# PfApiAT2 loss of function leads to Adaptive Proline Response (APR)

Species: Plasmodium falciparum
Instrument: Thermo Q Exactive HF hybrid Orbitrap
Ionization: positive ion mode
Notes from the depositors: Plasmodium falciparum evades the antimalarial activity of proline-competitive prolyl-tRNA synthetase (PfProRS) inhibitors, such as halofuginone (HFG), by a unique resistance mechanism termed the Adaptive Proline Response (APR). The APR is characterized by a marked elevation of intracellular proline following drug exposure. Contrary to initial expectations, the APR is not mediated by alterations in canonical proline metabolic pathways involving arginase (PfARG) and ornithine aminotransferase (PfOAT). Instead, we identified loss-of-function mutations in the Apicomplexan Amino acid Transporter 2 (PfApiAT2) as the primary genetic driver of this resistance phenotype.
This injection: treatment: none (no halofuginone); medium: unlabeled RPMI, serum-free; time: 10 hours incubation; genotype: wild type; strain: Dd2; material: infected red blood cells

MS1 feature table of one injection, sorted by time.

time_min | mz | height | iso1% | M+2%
15.44 | 129.139 | 9.6e5 | - | -
15.44 | 757.203 | 3.3e5 | - | -
15.45 | 187.218 | 2.5e5 | - | -
15.45 | 186.213 | 5.1e5 | - | -
15.45 | 186.214 | 4.6e5 | - | -
15.45 | 214.079 | 4.2e5 | - | -
15.47 | 757.350 | 4.1e5 | - | -
15.47 | 74.096 | 1.6e6 | - | -
15.47 | 72.081 | 3.7e5 | - | -
15.47 | 215.089 | 3.1e5 | - | -
15.47 | 721.190 | 2.5e5 | - | -
15.48 | 797.157 | 3.3e5 | - | -
15.49 | 141.958 | 1.3e6 | - | -
15.50 | 721.141 | 3.4e5 | - | -
15.52 | 74.096 | 1.6e6 | - | -
15.54 | 797.106 | 3.2e5 | - | -
15.54 | 186.213 | 4.6e5 | - | -
15.55 | 72.081 | 3.2e5 | - | -
15.56 | 129.139 | 1.0e6 | - | -
15.56 | 124.087 | 2.9e5 | - | -
15.56 | 74.096 | 1.6e6 | - | -
15.56 | 721.238 | 3.0e5 | - | -
15.57 | 186.213 | 5.2e5 | - | -
15.57 | 72.081 | 3.5e5 | - | -
15.57 | 757.148 | 3.0e5 | 48 | -
15.58 | 74.096 | 1.8e6 | - | -
15.58 | 141.958 | 1.4e6 | 4 | -
15.58 | 186.214 | 6.1e5 | - | -
15.58 | 797.105 | 3.9e5 | - | -
15.58 | 797.210 | 3.5e5 | - | -
15.63 | 757.199 | 2.5e5 | - | -
15.63 | 129.139 | 1.0e6 | - | -
15.63 | 186.213 | 6.1e5 | - | -
15.64 | 74.096 | 1.7e6 | - | -
15.64 | 757.250 | 2.7e5 | - | -
15.65 | 721.189 | 3.3e5 | - | -
15.67 | 141.959 | 1.2e6 | 5 | -
15.67 | 757.450 | 2.7e5 | - | -
15.68 | 72.081 | 3.4e5 | - | -
15.70 | 797.211 | 2.5e5 | - | -
15.72 | 74.096 | 1.7e6 | - | -
15.74 | 757.349 | 2.4e5 | - | -
15.74 | 721.333 | 2.4e5 | - | -
15.74 | 797.158 | 2.9e5 | - | -
15.76 | 72.081 | 3.6e5 | - | -
15.76 | 757.298 | 3.3e5 | - | -
15.77 | 141.958 | 1.4e6 | - | -
15.78 | 721.145 | 2.4e5 | - | -
15.80 | 72.081 | 3.4e5 | - | -
15.81 | 187.219 | 2.8e5 | - | -
15.81 | 129.139 | 1.2e6 | - | -
15.82 | 797.104 | 2.9e5 | - | -
15.82 | 124.087 | 2.8e5 | - | -
15.82 | 721.191 | 2.7e5 | - | -
15.82 | 796.947 | 2.6e5 | - | -
15.83 | 721.239 | 2.9e5 | - | -
15.84 | 129.139 | 1.0e6 | - | -
15.85 | 797.052 | 3.5e5 | - | -
15.85 | 182.985 | 1.6e6 | - | -
15.86 | 74.096 | 1.8e6 | - | -
15.86 | 757.298 | 3.5e5 | - | -
15.86 | 141.958 | 1.6e6 | 4 | -
15.86 | 129.139 | 1.1e6 | - | -
15.86 | 187.219 | 2.7e5 | - | -
15.87 | 757.450 | 3.5e5 | - | -
15.88 | 757.349 | 3.0e5 | - | -
15.89 | 141.958 | 1.6e6 | - | -
15.89 | 186.213 | 6.1e5 | - | -
15.90 | 72.081 | 3.6e5 | - | -
15.91 | 757.251 | 3.6e5 | - | -
15.91 | 721.335 | 2.6e5 | 62 | -
15.94 | 72.081 | 3.3e5 | - | -
15.99 | 203.223 | 1.2e6 | - | -
